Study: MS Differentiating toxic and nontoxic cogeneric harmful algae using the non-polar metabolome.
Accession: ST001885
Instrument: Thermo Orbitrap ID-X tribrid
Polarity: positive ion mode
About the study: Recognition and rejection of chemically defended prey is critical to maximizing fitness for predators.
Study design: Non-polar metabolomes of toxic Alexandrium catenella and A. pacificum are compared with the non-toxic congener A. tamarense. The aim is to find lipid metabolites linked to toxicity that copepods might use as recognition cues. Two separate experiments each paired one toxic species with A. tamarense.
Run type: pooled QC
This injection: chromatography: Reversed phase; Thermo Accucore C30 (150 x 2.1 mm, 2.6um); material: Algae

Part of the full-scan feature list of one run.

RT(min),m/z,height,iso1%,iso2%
4.55,728.604,1.1e8,47,12
4.56,1072.307,2.0e7,99,86
4.57,658.541,8.9e6,45,9
4.60,746.578,1.9e7,46,13
4.60,610.184,5.4e6,33,28
4.61,751.533,5.3e6,46,10
4.62,656.525,7.4e6,42,7
4.67,732.556,1.6e7,53,14
4.67,760.588,4.8e6,54,15
4.71,604.530,1.8e7,42,9
4.71,586.519,7.2e6,46,8
4.72,1054.653,5.6e6,70,27
4.75,541.586,7.7e6,22,-
4.77,908.239,5.6e6,70,48
4.78,453.478,6.2e7,31,5
4.78,540.583,2.6e7,-,-
4.78,554.598,1.7e7,37,6
4.78,905.949,7.6e6,64,18
4.79,687.496,7.3e6,49,13
4.80,920.697,7.0e7,62,20
4.80,682.541,4.0e7,46,12
4.80,606.509,1.8e7,38,7
4.80,611.465,6.4e6,33,7
4.82,1115.925,5.5e6,78,31
4.83,479.494,4.9e6,28,5
4.84,751.562,6.5e7,28,5
4.85,663.454,4.6e7,42,9
4.85,632.525,1.8e7,47,11
4.85,1342.927,1.6e7,92,45
4.86,680.480,7.2e7,46,11
4.86,708.512,6.4e7,48,12
4.86,1413.006,3.1e7,92,48
4.86,1427.021,1.7e7,116,49
4.86,1370.958,1.4e7,102,49
4.86,778.590,8.6e6,-,-
4.87,750.559,1.3e8,-,-
4.87,764.574,1.2e8,53,15
4.87,736.543,5.6e6,45,13
5.01,656.525,7.5e6,43,11
5.02,682.541,8.8e6,48,11
5.08,632.525,1.8e7,43,9
5.09,637.480,5.7e6,40,9
5.13,1146.326,1.0e7,107,99
5.15,658.541,5.0e6,49,11
5.16,684.203,1.4e7,53,35
5.19,922.713,1.1e8,64,21
5.23,719.593,6.7e6,47,11
5.27,906.682,1.3e8,62,20
5.27,613.480,1.8e7,41,9
5.27,1203.971,7.5e6,80,32
5.28,608.525,9.0e7,40,8
5.28,591.498,5.3e6,37,9
5.30,909.537,7.0e7,70,19
5.31,908.530,6.9e6,-,-
5.32,891.527,9.9e6,72,20
5.32,996.642,8.6e6,80,23
5.33,634.541,8.5e6,42,10
5.35,818.591,8.2e6,52,12
5.40,686.572,1.5e7,46,12
5.40,856.666,1.0e7,56,19
5.40,526.519,9.7e6,36,7
5.40,756.635,5.9e6,47,13
5.40,658.541,3.0e8,46,11
5.40,663.496,3.1e7,45,10
5.40,641.514,7.4e6,45,10
5.40,1304.002,6.5e6,90,42
5.40,982.257,6.1e6,74,70
5.40,313.274,5.7e6,19,3
5.43,925.532,3.8e7,74,20
5.44,774.609,8.2e6,48,14
5.46,684.556,1.5e8,49,11
5.47,712.588,1.1e7,54,11
5.49,689.511,1.5e7,48,10
5.51,810.603,2.6e7,53,15
5.51,610.483,5.4e6,44,10
5.65,930.679,6.6e6,56,19
5.66,908.698,2.9e8,62,21
5.67,584.525,9.1e6,44,8
5.68,589.480,7.8e6,42,7
5.68,1155.971,5.4e6,91,31
5.70,481.509,2.5e7,34,4
5.70,710.572,9.9e6,47,13
5.70,568.614,9.1e6,38,6
5.72,1220.345,1.3e7,114,102
5.72,582.630,5.2e6,45,9
5.74,660.556,1.1e7,48,12
5.76,939.548,5.1e7,74,27
5.76,1026.653,6.4e6,75,25
5.83,898.713,1.2e7,65,21
5.84,644.561,4.9e6,45,10
5.86,758.222,1.7e7,69,46
5.88,610.541,7.3e6,41,8
6.08,1008.786,5.0e6,74,25
6.12,651.532,7.5e6,43,10
6.13,646.577,1.7e7,43,9
6.13,674.608,8.1e6,47,11
6.14,568.566,4.9e6,41,8
6.20,967.579,2.9e7,74,22
6.20,1054.684,6.1e6,83,27
6.25,924.729,2.3e7,63,22
